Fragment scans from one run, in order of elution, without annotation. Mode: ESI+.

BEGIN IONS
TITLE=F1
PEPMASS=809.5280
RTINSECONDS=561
147.9836 4
184.0771 12
184.8888 5
187.1318 3
200.9265 5
200.9506 17
216.9238 5
226.9587 9
253.2015 4
336.9297 6
379.2923 7
473.2873 6
527.3672 4
539.4147 4
619.5313 4
643.2896 4
653.5574 5
693.5372 7
711.4786 10
711.5540 42
712.4971 4
712.5587 25
712.6110 4
713.5601 7
729.4521 7
729.5633 100
730.3648 4
730.4691 5
730.5726 49
731.5416 7
731.5778 9
732.5638 8
807.4738 5
807.5339 16
807.5967 45
END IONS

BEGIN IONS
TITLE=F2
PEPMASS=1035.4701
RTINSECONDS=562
158.9647 8
200.9544 5
216.9237 9
218.9090 5
226.9541 32
270.9742 5
336.9296 6
352.8868 7
362.9330 9
379.8198 4
420.8879 4
430.9014 4
460.2992 4
556.8881 4
831.2241 7
831.3213 4
831.5058 100
832.2914 7
832.3392 4
832.5062 47
833.4308 6
833.5073 20
834.4965 8
859.5296 4
899.4916 5
900.5078 7
967.4492 6
968.4719 6
1035.4645 4
END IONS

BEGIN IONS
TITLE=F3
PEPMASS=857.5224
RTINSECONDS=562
100.1170 2
142.9388 7
158.9674 4
174.9542 4
185.0599 2
207.0158 2
215.1641 2
216.9238 3
226.9551 8
247.0157 2
270.9748 4
275.0152 2
311.2547 2
316.1854 2
351.1132 3
362.9203 2
378.2032 2
378.9162 3
380.9573 3
394.8445 2
437.1944 2
575.2694 3
582.8840 2
613.4290 2
653.9937 2
666.4815 2
729.5795 3
737.5251 2
737.5853 4
738.5668 3
854.6915 3
854.7503 3
855.2111 6
855.5206 3
855.7398 3
857.5204 100
END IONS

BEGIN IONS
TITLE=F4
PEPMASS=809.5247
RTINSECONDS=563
134.0222 3
146.9742 3
158.9617 7
184.0745 10
200.9501 16
202.9921 5
216.9205 4
218.9083 5
226.9553 6
227.9585 3
253.2064 5
255.1910 5
270.9811 4
336.9342 3
379.2990 6
412.0756 3
473.3266 4
485.3193 3
619.4620 3
636.5219 3
682.4969 4
711.4373 4
711.5588 42
712.5416 19
712.5757 16
713.4620 3
713.5483 5
729.3457 3
729.5651 100
730.3862 5
730.5637 40
731.3251 3
731.5688 15
807.5206 4
807.5823 27
END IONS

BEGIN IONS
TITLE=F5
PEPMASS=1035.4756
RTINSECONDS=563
135.0018 4
158.9649 16
200.9606 4
216.9169 8
218.8728 4
226.9521 31
243.9185 5
296.9902 5
352.7748 5
362.9289 5
380.9559 6
420.8826 6
432.8836 5
434.8648 5
488.8716 6
686.2108 5
831.2775 7
831.5079 100
832.2837 6
832.4149 10
832.5125 63
833.3376 6
833.4941 20
833.5228 20
834.5299 11
858.5316 10
899.4807 17
899.5510 6
967.4404 7
967.4940 11
968.4636 6
969.4931 8
1035.4841 5
END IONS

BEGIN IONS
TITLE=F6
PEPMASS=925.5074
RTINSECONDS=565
158.9503 4
200.9522 10
216.9260 6
226.9239 3
226.9516 32
260.9486 3
270.9645 9
310.9355 8
328.9827 4
336.9167 3
352.8993 3
352.9236 3
355.0709 3
371.1862 3
378.8148 4
378.9104 5
384.8620 4
404.9377 3
448.9491 6
527.3705 3
831.4934 3
853.7600 5
857.5198 100
858.5175 47
859.5149 22
860.5319 3
921.9719 4
923.5966 3
923.6917 3
925.5037 5
END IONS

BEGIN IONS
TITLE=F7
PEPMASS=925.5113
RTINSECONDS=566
158.9649 5
174.9966 5
184.0734 6
200.9477 10
226.9507 44
237.0594 5
244.9638 5
310.9039 6
310.9323 7
452.8203 8
542.4766 5
582.8665 5
587.4503 5
854.7210 11
857.2966 6
857.5198 100
858.3306 5
858.5317 54
859.4012 9
859.4457 10
859.5271 13
860.5242 6
869.5297 5
922.0177 7
923.7412 5
END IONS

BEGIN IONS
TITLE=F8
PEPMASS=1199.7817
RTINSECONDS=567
158.9641 2
226.9547 4
352.8710 2
404.8933 2
831.4700 3
832.5536 2
857.4484 2
857.5066 8
858.5107 3
859.5381 2
925.4830 2
967.4486 2
993.4498 2
993.5043 4
994.5013 2
1062.4995 2
1063.4889 2
1067.0535 2
1197.7601 2
1199.7841 100
END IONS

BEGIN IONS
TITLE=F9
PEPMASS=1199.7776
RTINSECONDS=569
146.9687 2
158.9563 2
200.9559 2
216.9193 2
226.9338 2
226.9559 3
270.9755 2
336.9316 2
498.9048 2
732.4241 2
831.4722 5
832.4927 2
857.4418 2
857.5163 8
858.4954 4
858.5329 5
925.5070 2
974.4323 2
993.4962 4
994.5135 3
1062.4874 2
1189.8278 2
1197.4298 2
1199.7805 100
END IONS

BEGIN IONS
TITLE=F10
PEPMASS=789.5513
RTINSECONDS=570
134.9995 6
158.9632 8
174.9578 6
184.0727 23
200.9455 14
205.0911 5
207.0978 13
216.9307 9
226.9490 31
235.0912 10
242.9384 6
251.0808 6
251.0998 7
279.0829 20
297.0950 40
298.0962 7
326.8854 6
352.8785 6
378.8916 7
397.2759 6
415.3134 6
505.2667 12
617.3939 17
618.4120 7
653.5471 8
677.3907 10
677.4302 9
678.4001 9
678.4372 8
729.5253 19
730.5429 12
731.5438 7
786.5405 8
787.5865 9
787.6349 9
789.5505 100
END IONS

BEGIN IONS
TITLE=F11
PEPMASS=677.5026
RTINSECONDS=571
135.0030 11
176.0659 5
184.0683 6
190.9176 5
200.9508 100
202.9444 7
216.9297 7
226.9484 12
268.9259 6
270.9511 9
270.9742 10
336.8792 14
336.9185 17
337.9306 8
348.2774 7
392.2628 5
397.2095 6
398.2326 7
405.9618 5
674.6496 5
675.4442 10
677.5067 73
END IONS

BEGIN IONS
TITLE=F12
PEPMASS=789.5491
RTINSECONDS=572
135.0031 4
158.9626 8
174.9537 7
184.0715 11
200.0353 4
200.9474 15
207.1026 10
216.9218 7
218.9121 5
226.9498 18
235.1005 8
244.9863 4
254.1895 4
261.0616 8
270.9820 4
279.0437 6
279.0843 13
280.0836 7
282.2434 5
297.0473 6
297.0939 31
310.9282 6
378.8904 4
378.9209 4
505.2751 5
617.3966 8
618.4097 5
677.4301 14
678.4677 4
729.4539 5
729.5149 15
730.5318 20
786.5499 9
786.5947 12
787.5855 17
789.5465 100
END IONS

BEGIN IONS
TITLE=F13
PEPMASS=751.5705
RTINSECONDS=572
158.9629 3
184.0682 3
200.9561 3
216.9277 6
218.9132 2
226.9496 6
243.9359 2
244.9693 2
270.9644 2
352.9104 2
369.3756 2
411.1603 2
414.2562 2
421.2248 3
429.0420 2
469.3076 6
613.5005 2
709.3197 3
710.3842 2
749.4713 2
749.6103 2
751.5671 100
END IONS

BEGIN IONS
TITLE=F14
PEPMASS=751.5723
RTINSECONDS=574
134.9991 3
147.0012 2
158.9602 3
200.9428 6
206.8950 2
216.9167 8
226.9522 13
244.9803 3
294.9143 3
295.1875 2
336.9042 3
352.9005 2
362.9350 3
469.2825 2
470.3034 3
504.9457 2
613.4838 2
637.5081 2
709.3636 3
711.3854 2
751.5704 100
END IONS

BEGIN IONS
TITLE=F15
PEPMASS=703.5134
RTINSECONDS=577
158.9621 23
176.0652 3
184.0753 12
185.0699 2
200.9517 3
217.1185 2
218.9165 3
226.9509 59
228.9571 2
258.9095 3
265.0334 2
270.9788 2
286.1061 3
286.1422 4
294.9053 2
294.9365 4
306.3115 2
308.2866 2
325.9633 2
350.1682 3
362.9263 7
377.2463 3
430.9157 4
443.2786 2
461.2661 3
462.2540 2
479.1992 3
479.2603 11
480.2671 5
569.3642 2
591.2858 2
591.3914 29
592.3848 12
593.3960 3
647.4408 3
703.5150 100
END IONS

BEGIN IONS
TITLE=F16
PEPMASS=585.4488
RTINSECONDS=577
176.0667 8
200.9451 14
216.9226 13
226.9532 12
239.1785 7
244.9654 5
250.9081 5
270.9024 5
282.2851 7
333.2443 5
335.7660 5
338.9203 5
521.0533 5
529.3981 6
585.4490 100
END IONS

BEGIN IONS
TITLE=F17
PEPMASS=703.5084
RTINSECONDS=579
158.9622 17
162.0423 2
184.0486 2
184.0728 17
185.0645 2
200.9473 6
226.9492 59
227.9579 6
245.1162 2
248.8785 2
254.9193 2
265.0948 2
294.9196 2
302.9337 2
304.1555 2
322.1590 3
350.1505 2
362.8445 2
362.8835 2
362.9187 5
377.2467 2
430.9044 2
441.2237 1
479.2206 2
479.2617 11
480.2712 1
517.2835 2
540.8802 2
591.2603 2
591.3810 24
592.2890 2
592.3881 9
593.3907 2
635.3007 2
637.4653 2
703.5098 100
END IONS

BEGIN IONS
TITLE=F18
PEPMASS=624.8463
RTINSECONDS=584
134.9954 3
149.0186 3
158.9353 3
158.9614 12
200.9539 6
216.9208 20
218.9141 9
226.9492 32
270.9532 3
270.9754 3
291.9352 3
310.9507 3
311.2892 3
331.9493 4
341.3390 3
353.9578 3
359.2418 3
394.9742 4
404.9022 3
413.9822 5
415.9716 4
455.9895 8
476.0007 6
477.9775 4
478.9694 3
495.0078 3
539.9108 3
540.0090 25
541.0096 6
557.9851 6
558.0292 7
559.0356 3
622.0258 100
622.9243 9
623.0341 34
END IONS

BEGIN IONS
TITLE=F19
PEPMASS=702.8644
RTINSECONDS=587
109.0896 3
134.0228 2
135.0052 2
158.9626 26
162.0469 4
163.0464 2
184.0702 10
188.1489 2
200.9522 6
216.8988 3
226.9504 100
227.9495 3
228.9557 3
294.9351 5
335.0921 2
336.9204 2
362.9295 10
375.2827 2
419.2433 2
430.9045 4
591.3831 6
659.6379 2
END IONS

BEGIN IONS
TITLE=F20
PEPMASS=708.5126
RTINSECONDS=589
135.0042 6
158.9655 5
162.0491 4
184.0768 4
200.9506 35
216.9205 6
226.9289 6
226.9538 8
260.1202 4
270.9788 6
302.9234 5
336.9246 6
362.9200 4
419.2213 6
437.1758 4
439.1889 13
495.1698 6
495.2613 88
496.2613 19
497.2542 4
497.2750 5
551.3246 100
552.3297 38
553.3343 6
607.3925 75
608.3080 6
608.3999 29
609.3615 6
609.4070 12
640.4995 7
663.4058 13
663.4586 31
664.4543 17
705.5468 13
706.5106 11
END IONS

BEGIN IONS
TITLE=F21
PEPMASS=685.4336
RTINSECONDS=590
615.5036 1
685.4329 100
END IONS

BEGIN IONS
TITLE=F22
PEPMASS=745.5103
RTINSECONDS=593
135.0013 14
158.9615 9
200.9178 17
200.9514 100
202.9605 6
216.9180 7
226.9503 23
270.9727 32
271.0368 5
325.2085 6
336.9263 23
348.2866 4
404.8725 6
472.8958 5
589.6553 4
685.4313 5
END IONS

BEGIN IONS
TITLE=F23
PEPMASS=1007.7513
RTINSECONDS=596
158.9581 6
175.0327 4
216.9026 7
216.9286 7
226.9508 46
270.9740 5
283.9737 4
307.2644 4
308.2649 4
336.8814 5
336.9268 6
362.9179 14
394.8499 6
404.8933 7
406.9354 4
420.8862 4
430.9069 13
464.8882 4
498.8679 4
530.8511 7
532.8745 5
575.2583 4
634.8358 4
1007.7399 100
END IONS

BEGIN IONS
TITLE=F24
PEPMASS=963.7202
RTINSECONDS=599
134.9962 5
158.9643 8
200.9534 5
216.9233 8
226.9497 44
270.9862 6
307.2399 7
327.2236 4
352.8960 8
354.9167 3
362.8526 4
362.9318 4
400.2339 4
404.8094 4
404.9122 5
420.8793 12
421.9020 4
430.9049 7
472.9016 4
488.8727 8
490.8646 4
530.8829 4
624.8259 5
685.3791 5
691.5193 3
754.4570 3
824.6533 3
827.7156 4
831.4329 4
831.5015 13
832.4862 5
963.7128 100
END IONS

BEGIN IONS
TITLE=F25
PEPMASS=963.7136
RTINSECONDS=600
158.9519 12
158.9703 14
200.9529 12
216.9270 6
218.9335 5
226.9492 68
266.9575 6
268.9300 6
270.9673 6
276.9563 5
352.9113 11
354.8914 9
362.9042 6
362.9370 5
363.9262 6
379.9166 7
420.8920 14
422.8548 6
430.8564 6
430.9248 8
452.9036 5
488.8760 12
490.8786 7
498.9000 5
765.4990 5
831.5128 12
905.7459 6
963.7156 100
END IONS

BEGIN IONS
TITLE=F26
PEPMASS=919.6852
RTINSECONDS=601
135.0036 3
158.9633 6
200.9528 9
216.9164 4
218.9164 3
226.9039 3
226.9493 24
243.9427 3
270.9813 3
278.2016 3
284.9421 2
294.9421 3
305.1074 3
307.2358 3
310.9226 3
333.0963 3
352.8833 3
362.9209 4
375.3161 3
404.9088 3
430.9101 3
488.8670 2
549.4518 2
570.4862 2
582.8989 3
667.6080 2
848.6418 12
849.6238 4
850.7405 3
853.7172 8
854.6051 3
854.6709 2
854.7150 4
917.6416 10
919.6849 100
END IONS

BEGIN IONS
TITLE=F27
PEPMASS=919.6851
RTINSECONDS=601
134.9833 4
135.0009 4
140.9672 3
158.9709 11
218.9252 3
226.9529 26
265.9594 4
270.9771 7
336.9249 4
342.8802 3
351.1110 3
354.9006 3
357.0245 3
378.9082 8
404.9066 4
406.9684 4
430.9084 4
446.8903 8
498.8508 3
509.9698 3
551.5043 3
615.4639 3
848.5678 3
848.6688 8
849.6586 8
850.5672 3
850.6734 3
853.7164 9
854.7075 7
917.5270 4
917.5813 5
917.6581 6
919.6813 100
END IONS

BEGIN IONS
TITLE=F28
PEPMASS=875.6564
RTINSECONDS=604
135.0022 11
147.1153 5
158.9441 7
158.9646 8
200.9138 5
200.9488 11
216.9064 5
218.9205 6
226.9482 46
227.9508 6
270.9685 19
284.9046 6
294.9373 7
326.9002 4
336.9242 7
354.9734 5
362.9214 5
367.0782 4
430.9113 4
765.4780 4
875.6569 100
END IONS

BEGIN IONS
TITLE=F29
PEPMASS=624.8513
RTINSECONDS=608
115.9676 3
158.9621 16
200.9529 8
216.9184 16
217.9325 4
218.9167 5
226.9493 21
245.9811 3
248.9879 2
265.9745 3
304.9674 2
312.2997 2
336.9434 3
352.8863 4
353.9573 3
375.9713 3
415.9754 2
475.9840 3
476.0314 4
477.9780 6
540.0085 15
541.0195 3
558.0099 6
622.0248 100
623.0247 11
END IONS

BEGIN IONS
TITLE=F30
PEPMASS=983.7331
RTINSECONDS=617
134.9952 6
158.9639 19
200.9459 9
216.9133 6
226.9491 62
243.9278 5
285.0572 5
294.9438 10
300.9183 6
336.9228 13
341.2937 5
413.2396 5
436.0015 5
437.1637 5
464.9421 5
570.7794 5
594.7691 5
617.4960 5
859.5494 7
983.7382 100
END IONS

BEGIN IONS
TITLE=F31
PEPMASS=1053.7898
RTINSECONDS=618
158.9551 14
161.0207 4
200.9562 5
216.9281 5
218.9229 5
226.9500 70
228.9574 5
292.9796 5
294.9423 9
298.0235 4
309.2758 7
310.2744 4
362.9157 11
378.9177 4
402.2831 4
420.8705 5
430.8593 4
430.9168 8
507.8474 4
546.8264 4
710.7690 4
712.9028 4
714.9656 5
780.7885 5
850.6470 5
859.5604 4
885.5424 4
1053.7815 100
END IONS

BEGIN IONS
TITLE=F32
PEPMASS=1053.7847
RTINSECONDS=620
134.9999 6
158.9665 16
200.9503 5
216.9214 13
218.9227 6
226.8970 5
226.9500 100
227.9489 8
284.9586 6
294.9379 8
362.9234 24
420.8878 9
423.1576 5
430.9092 10
447.8900 7
478.8654 6
498.8896 7
510.8935 7
600.8950 7
634.8730 5
641.1500 6
1053.7904 62
END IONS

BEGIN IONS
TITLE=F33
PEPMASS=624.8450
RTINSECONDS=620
134.9998 5
158.9591 16
200.9476 9
203.9389 3
216.9208 12
216.9512 3
218.9181 3
226.9088 3
226.9508 21
268.9821 3
290.0044 3
311.2920 7
329.9246 3
331.9290 3
331.9657 4
349.9628 3
351.9651 6
352.9065 3
352.9497 3
354.9716 3
373.7028 3
413.9633 3
456.0013 10
475.9991 3
477.9675 6
540.0055 22
541.0216 3
557.9771 3
558.0217 11
622.0304 100
623.0359 28
END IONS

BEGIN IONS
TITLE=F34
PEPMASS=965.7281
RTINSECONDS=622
158.9651 11
190.8562 2
200.9473 3
216.9246 3
218.9230 2
226.9515 31
270.9817 3
294.8969 3
294.9459 6
336.9210 4
352.9009 5
362.8338 2
362.9127 5
404.9131 3
420.8822 10
422.8887 3
422.9332 3
423.9386 2
430.9091 7
488.8786 3
498.8953 5
558.6737 2
592.4786 3
628.9847 2
643.5261 3
710.6187 3
761.7912 2
827.7244 4
828.7180 3
831.5112 3
832.5231 4
836.6541 3
895.6856 3
905.7008 2
965.7249 100
END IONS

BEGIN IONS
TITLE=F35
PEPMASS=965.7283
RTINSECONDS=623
158.9484 2
174.0558 1
216.9276 3
226.8978 1
226.9511 12
268.9594 1
283.1356 1
294.9316 3
309.2710 1
318.1292 1
322.9724 2
336.9290 2
352.8945 2
362.9340 2
367.1495 1
420.8938 3
422.8764 2
430.8821 1
430.9080 2
488.8563 2
490.8495 1
556.8499 2
624.8502 1
827.6847 1
831.4725 2
965.7303 100
END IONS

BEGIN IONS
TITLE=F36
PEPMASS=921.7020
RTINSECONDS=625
135.0016 4
158.9613 6
172.0341 2
200.8799 2
216.8922 2
216.9259 4
218.9148 3
226.9482 13
244.9431 2
265.9697 2
270.9717 3
294.9324 2
298.0120 2
309.2703 2
310.9415 2
350.9842 2
362.8498 2
362.9246 3
363.2217 2
378.9189 4
420.8972 2
430.9113 2
447.8991 3
515.9738 2
549.4708 2
591.4819 2
592.5284 2
853.6876 5
853.7360 6
854.6710 2
854.7385 4
857.5107 3
859.5176 2
860.4408 2
911.3113 2
921.7025 100
END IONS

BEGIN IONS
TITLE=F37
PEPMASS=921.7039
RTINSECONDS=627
135.0005 2
158.9612 2
200.9490 1
216.9122 1
218.8282 1
218.9198 2
226.8355 1
226.9516 11
244.9783 2
310.9236 1
312.0465 1
333.1181 1
336.9197 2
362.9106 1
378.9038 1
380.9495 1
406.9211 1
430.8004 2
459.1306 1
472.9231 1
514.8864 1
515.8376 1
577.4982 1
600.4645 1
621.4412 1
853.7140 3
854.6061 1
854.7503 2
855.7443 2
919.6865 1
921.7023 100
END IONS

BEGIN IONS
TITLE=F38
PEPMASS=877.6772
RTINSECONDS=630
158.9621 4
200.9505 23
216.9274 3
218.9246 3
226.9506 36
243.9415 4
262.9299 3
270.9665 4
301.2046 3
319.0916 2
331.1612 3
336.9271 11
337.9259 2
404.9183 13
430.9283 3
437.1941 4
465.9242 4
472.8969 7
608.8619 3
877.6757 100
END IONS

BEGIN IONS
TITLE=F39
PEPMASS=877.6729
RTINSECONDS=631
135.0050 5
158.9636 6
200.9501 32
216.9220 5
226.9495 26
270.9818 8
336.9301 21
354.9781 4
362.9099 6
404.8898 5
430.8762 4
472.8918 5
822.6049 4
877.6744 100
END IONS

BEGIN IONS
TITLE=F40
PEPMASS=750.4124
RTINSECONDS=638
134.9974 7
158.9637 5
210.2056 2
216.9221 4
217.9193 3
226.9535 15
227.9583 2
243.9372 3
270.9767 13
271.9782 2
276.9578 2
284.9005 2
352.9086 3
362.9139 3
368.9807 2
616.5602 2
693.1223 3
693.3488 5
694.3463 3
709.2379 7
709.3771 100
710.1926 2
710.2736 3
710.3791 38
711.1640 4
711.3845 52
712.3705 14
713.3525 3
714.2120 2
END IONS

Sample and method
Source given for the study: animalia
Acquired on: maXis
Preparation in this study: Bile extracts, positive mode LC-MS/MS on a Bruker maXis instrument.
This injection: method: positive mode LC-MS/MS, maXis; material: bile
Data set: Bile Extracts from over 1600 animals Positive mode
